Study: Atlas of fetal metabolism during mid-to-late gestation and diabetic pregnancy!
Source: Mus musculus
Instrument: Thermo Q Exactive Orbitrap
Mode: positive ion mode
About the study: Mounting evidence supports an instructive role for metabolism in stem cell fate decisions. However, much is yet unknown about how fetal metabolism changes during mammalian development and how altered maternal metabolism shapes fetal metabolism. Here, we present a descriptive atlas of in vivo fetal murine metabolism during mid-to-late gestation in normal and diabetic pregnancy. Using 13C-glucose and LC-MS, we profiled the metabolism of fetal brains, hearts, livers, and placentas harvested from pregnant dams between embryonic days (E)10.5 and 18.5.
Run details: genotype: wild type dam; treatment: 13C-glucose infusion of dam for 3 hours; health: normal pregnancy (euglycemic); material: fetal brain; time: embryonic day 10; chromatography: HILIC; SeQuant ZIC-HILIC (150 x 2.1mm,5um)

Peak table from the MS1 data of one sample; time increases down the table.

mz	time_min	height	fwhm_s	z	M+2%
120.0807	6.95	7.5e4	20	-	-
120.0702	6.95	5.4e4	20	-	-
358.1965	6.95	4.9e4	20	-	-
198.0428	6.95	3.9e4	16	-	-
241.0289	6.95	2.8e4	17	-	-
245.1129	6.95	2.8e4	53	-	-
120.0691	6.95	2.7e4	29	-	-
120.0478	6.95	2.6e4	16	-	-
279.0470	6.95	2.5e4	13	-	-
502.1443	6.95	2.5e4	13	-	-
401.2138	6.95	2.5e4	20	-	-
120.0824	6.95	2.1e4	13	-	-
735.2328	6.95	2.1e4	13	-	-
330.0725	6.95	1.4e4	40	-	-
427.0490	6.95	1.3e4	13	-	-
141.0909	6.95	9.7e3	30	-	-
212.1274	7.00	1.4e5	46	-	-
212.0598	7.00	1.3e5	39	-	-
219.0472	7.00	1.1e5	17	-	-
120.0319	7.00	7.4e4	20	-	-
247.1397	7.00	6.4e4	20	-	-
405.0678	7.00	5.9e4	20	-	-
212.1115	7.00	5.7e4	30	-	-
148.0603	7.00	2.7e4	43	-	-
233.1127	7.00	2.3e4	17	-	-
223.0809	7.00	2.1e4	17	-	-
193.1332	7.00	1.8e4	40	-	-
120.0594	7.00	1.6e4	20	-	-
189.0868	7.00	1.3e4	23	-	-
278.2111	7.00	1.3e4	23	-	-
83.0609	7.00	1.0e4	33	-	-
133.0734	7.06	1.4e5	10	-	-
296.0653	7.06	9.7e4	13	-	-
174.0872	7.06	8.4e4	20	-	-
219.1336	7.06	6.7e4	20	-	-
364.1162	7.06	6.3e4	32	-	-
332.0902	7.06	3.2e4	23	-	-
205.1068	7.06	2.6e4	16	-	-
141.0294	7.06	1.7e4	17	-	-
235.1688	7.06	1.1e4	33	-	-
259.1073	7.11	1.2e5	23	-	-
245.0798	7.11	9.6e4	16	-	-
212.1739	7.11	7.8e4	16	-	-
469.1966	7.11	6.8e4	16	-	-
343.1527	7.11	6.4e4	23	-	-
283.1093	7.11	4.9e4	16	-	-
146.1651	7.11	3.9e4	46	-	-
196.0602	7.11	2.8e4	20	-	-
367.1636	7.11	2.5e4	13	-	-
124.9990	7.16	1.0e5	16	-	-
361.0866	7.16	8.6e4	29	-	-
440.0598	7.16	6.5e4	19	-	-
273.0178	7.16	6.1e4	42	-	-
90.0777	7.16	5.6e4	26	-	-
258.1209	7.22	1.6e5	26	-	-
523.0470	7.22	1.6e5	32	-	-
258.2148	7.22	1.3e5	26	-	-
133.0686	7.22	1.3e5	23	-	-
90.0324	7.22	9.9e4	26	-	-
90.0462	7.22	8.6e4	22	-	-
775.0703	7.22	5.6e4	23	-	-
328.1857	7.22	3.5e4	19	-	-
259.1562	7.22	3.2e4	13	-	-
715.1261	7.27	1.6e5	19	-	-
126.0052	7.27	1.2e5	16	-	-
648.0597	7.27	6.6e4	16	-	-
301.1419	7.27	6.5e4	29	-	-
468.1076	7.27	6.3e4	19	-	-
126.0019	7.27	4.8e4	23	-	-
91.0523	7.27	2.9e4	16	-	-
127.0212	7.32	1.5e5	23	-	-
167.0482	7.32	1.3e5	29	-	-
72.0557	7.32	1.1e5	23	-	-
518.0907	7.32	1.1e5	19	-	-
90.0331	7.32	9.5e4	19	-	-
628.0751	7.32	7.2e4	13	-	-
405.2080	7.32	6.7e4	16	-	-
90.0786	7.32	5.9e4	23	-	-
751.0933	7.32	5.8e4	16	-	-
127.0191	7.32	5.1e4	23	-	-
393.0766	7.32	4.9e4	23	-	-
378.0459	7.32	3.5e4	25	-	-
93.0752	7.32	2.4e4	19	-	-
126.0588	7.38	1.6e5	19	-	-
129.0658	7.38	1.5e5	25	-	-
133.1203	7.38	1.1e5	32	-	-
126.0392	7.38	1.0e5	23	-	-
126.0269	7.38	9.8e4	19	-	-
87.0790	7.38	9.4e4	19	-	-
145.0441	7.38	7.4e4	23	-	-
110.0073	7.38	3.8e4	13	-	-
503.0611	7.38	3.3e4	13	-	-
115.0502	7.38	3.1e4	16	-	-
84.0448	7.43	1.5e5	16	-	-
147.0880	7.43	6.1e4	26	-	-
136.0215	7.43	4.5e4	444	-	-
217.1291	7.43	4.2e4	19	-	-
610.0844	7.48	1.2e5	19	-	-
559.1567	7.48	1.1e5	22	1	-
735.0982	7.48	8.1e4	19	-	-
